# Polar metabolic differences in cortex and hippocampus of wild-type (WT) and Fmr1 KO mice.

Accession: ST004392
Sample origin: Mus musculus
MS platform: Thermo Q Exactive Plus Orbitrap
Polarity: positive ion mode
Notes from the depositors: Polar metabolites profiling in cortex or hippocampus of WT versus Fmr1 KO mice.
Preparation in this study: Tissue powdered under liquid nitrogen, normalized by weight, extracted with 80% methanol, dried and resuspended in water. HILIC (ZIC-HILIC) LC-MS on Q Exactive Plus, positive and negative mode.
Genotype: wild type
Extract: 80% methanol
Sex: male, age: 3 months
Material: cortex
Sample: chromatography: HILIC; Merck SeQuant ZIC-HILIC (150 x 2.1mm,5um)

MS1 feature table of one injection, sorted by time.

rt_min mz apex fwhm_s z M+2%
4.81 120.076 1.7e5 7 - -
4.81 166.079 1.7e5 10 - -
4.81 182.165 1.7e5 65 - -
4.81 166.092 1.5e5 13 - -
4.81 212.105 1.1e5 42 - -
4.81 231.170 1.1e5 29 - -
4.81 93.070 1.1e5 20 - -
4.81 304.211 1.1e5 27 - -
4.81 126.022 9.5e4 17 - -
4.81 204.087 8.5e4 25 - -
4.81 105.070 7.5e4 42 - -
4.81 228.123 7.3e4 33 - -
4.81 449.009 6.6e4 17 - -
4.81 330.073 5.0e4 25 - -
4.81 154.086 4.9e4 22 - -
4.81 279.080 4.8e4 17 - -
4.81 159.149 4.6e4 22 - -
4.81 251.200 4.6e4 12 - -
4.81 242.175 4.5e4 19 - -
4.83 193.095 1.3e5 20 - -
4.83 227.970 9.8e4 16 - -
4.83 146.081 9.8e4 75 - -
4.83 585.302 9.7e4 16 - -
4.83 190.014 8.3e4 19 - -
4.83 182.048 7.9e4 48 - -
4.83 282.073 7.8e4 30 - -
4.83 81.070 6.6e4 33 - -
4.83 383.130 5.5e4 19 - -
4.83 96.008 4.9e4 17 - -
4.83 328.150 4.4e4 23 - -
4.86 138.055 4.8e5 14 - -
4.86 149.060 3.7e5 19 1 -
4.86 107.049 2.6e5 27 - -
4.86 210.050 1.6e5 23 - -
4.86 298.114 1.4e5 23 - -
4.86 163.042 9.2e4 22 - -
4.86 190.086 7.7e4 12 - -
4.86 156.077 7.4e4 30 - -
4.86 92.058 6.9e4 53 - -
4.86 551.318 6.8e4 16 - -
